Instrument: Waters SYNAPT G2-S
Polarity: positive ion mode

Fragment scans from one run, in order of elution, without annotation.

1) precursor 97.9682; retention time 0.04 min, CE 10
peaks = [(62.5887,881),(70.8140,999),(92.9361,875),(94.7325,822)]

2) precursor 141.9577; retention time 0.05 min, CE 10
peaks = [(58.8820,933),(68.8794,933),(132.7883,999),(135.6401,933)]

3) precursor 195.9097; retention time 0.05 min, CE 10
peaks = [(68.2623,726),(69.8149,636),(70.6242,658),(72.7606,636),(89.9407,636),(107.4668,636),(119.8467,636),(138.9523,999),(170.3524,636)]

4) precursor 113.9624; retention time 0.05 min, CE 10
peaks = [(51.9752,999),(55.0206,999),(76.0299,932),(85.0866,932),(92.1245,999)]

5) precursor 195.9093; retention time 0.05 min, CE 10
peaks = [(126.0843,999),(137.9568,246),(143.0245,246),(156.9579,289),(177.1662,246)]

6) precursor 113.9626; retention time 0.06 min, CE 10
peaks = [(50.2671,789),(61.1677,759),(67.5185,999),(88.5621,789)]

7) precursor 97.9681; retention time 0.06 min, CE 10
peaks = [(66.9738,933),(70.4353,933),(71.6362,999),(84.5037,999)]

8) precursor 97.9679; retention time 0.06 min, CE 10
peaks = [(71.8439,999),(72.4264,999)]

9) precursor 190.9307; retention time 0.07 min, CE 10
peaks = [(63.0197,932),(76.0547,932),(105.1103,999),(121.9384,932)]

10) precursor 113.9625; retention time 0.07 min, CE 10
peaks = [(72.1882,999),(85.4212,999),(103.4042,999)]

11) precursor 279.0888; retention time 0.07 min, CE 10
peaks = [(79.9510,176),(149.9024,165),(171.8298,282),(201.0445,999),(212.8875,247),(231.8937,247),(279.0921,917)]

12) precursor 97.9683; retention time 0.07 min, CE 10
peaks = [(72.5789,999)]

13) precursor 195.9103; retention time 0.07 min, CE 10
peaks = [(51.0424,500),(70.6274,562),(121.1590,589),(138.9486,999),(147.4200,843),(186.4197,500)]

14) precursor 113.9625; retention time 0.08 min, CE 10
peaks = [(77.1529,999),(88.7765,932)]

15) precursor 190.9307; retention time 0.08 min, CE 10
peaks = [(72.9362,459),(104.0477,729),(112.9650,999),(114.9583,378),(129.0646,378),(134.8928,378),(173.9267,459),(178.0310,486),(181.0708,405)]

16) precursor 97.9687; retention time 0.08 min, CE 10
peaks = [(57.0716,874),(65.0280,999),(65.3806,929),(66.1199,874),(66.4874,874),(89.3148,874)]

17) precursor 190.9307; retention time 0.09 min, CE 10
peaks = [(63.0451,394),(96.9447,999),(147.8436,394),(188.8980,394)]

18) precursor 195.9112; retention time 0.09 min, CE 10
peaks = [(88.1230,762),(98.9768,762),(113.0588,813),(142.0935,999),(161.9701,813)]

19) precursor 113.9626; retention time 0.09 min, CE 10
peaks = [(53.9994,940),(58.4474,881),(59.4282,823),(62.5340,823),(74.2191,823),(76.2797,999),(84.6340,881),(106.1151,881)]

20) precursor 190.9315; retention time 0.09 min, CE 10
peaks = [(71.0069,518),(140.0558,555),(164.8187,962),(175.9206,999),(182.1639,518)]

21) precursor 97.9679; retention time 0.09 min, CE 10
peaks = [(51.5993,999),(74.7311,999)]

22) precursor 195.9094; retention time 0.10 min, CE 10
peaks = [(76.8985,246),(86.0691,246),(96.9601,316),(120.9522,999),(138.9500,544),(178.8055,263)]

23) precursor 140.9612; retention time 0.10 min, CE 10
peaks = [(54.3308,777),(56.1098,777),(65.6419,888),(68.8428,833),(73.8148,982),(82.8328,777),(99.9347,999),(118.4405,888)]

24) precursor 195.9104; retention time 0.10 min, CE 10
peaks = [(65.9803,375),(122.1062,400),(154.9692,799),(167.9181,999)]

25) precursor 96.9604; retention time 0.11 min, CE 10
peaks = [(61.9048,937),(83.0590,937),(93.0901,999),(93.1158,937)]

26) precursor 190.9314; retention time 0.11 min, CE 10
peaks = [(55.3596,950),(61.3575,782),(61.7636,838),(68.4737,838),(73.3852,838),(75.4964,894),(84.2360,782),(130.2853,999),(145.7676,838)]

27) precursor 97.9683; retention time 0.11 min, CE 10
peaks = [(51.7627,999),(53.7884,874),(59.6365,874),(74.9097,874),(89.5442,937)]

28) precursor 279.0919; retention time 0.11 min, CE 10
peaks = [(66.9756,91),(99.8702,91),(121.9270,130),(167.1346,91),(173.8531,136),(180.9154,91),(201.0422,169),(219.9293,97),(276.9114,318),(279.0895,999)]

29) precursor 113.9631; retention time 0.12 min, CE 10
peaks = [(68.6960,999),(75.3101,881),(78.0999,881),(99.3577,939),(110.8943,822)]

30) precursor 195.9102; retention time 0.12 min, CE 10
peaks = [(104.5887,368),(114.9820,999),(120.9498,492),(139.4668,368),(168.9207,579)]
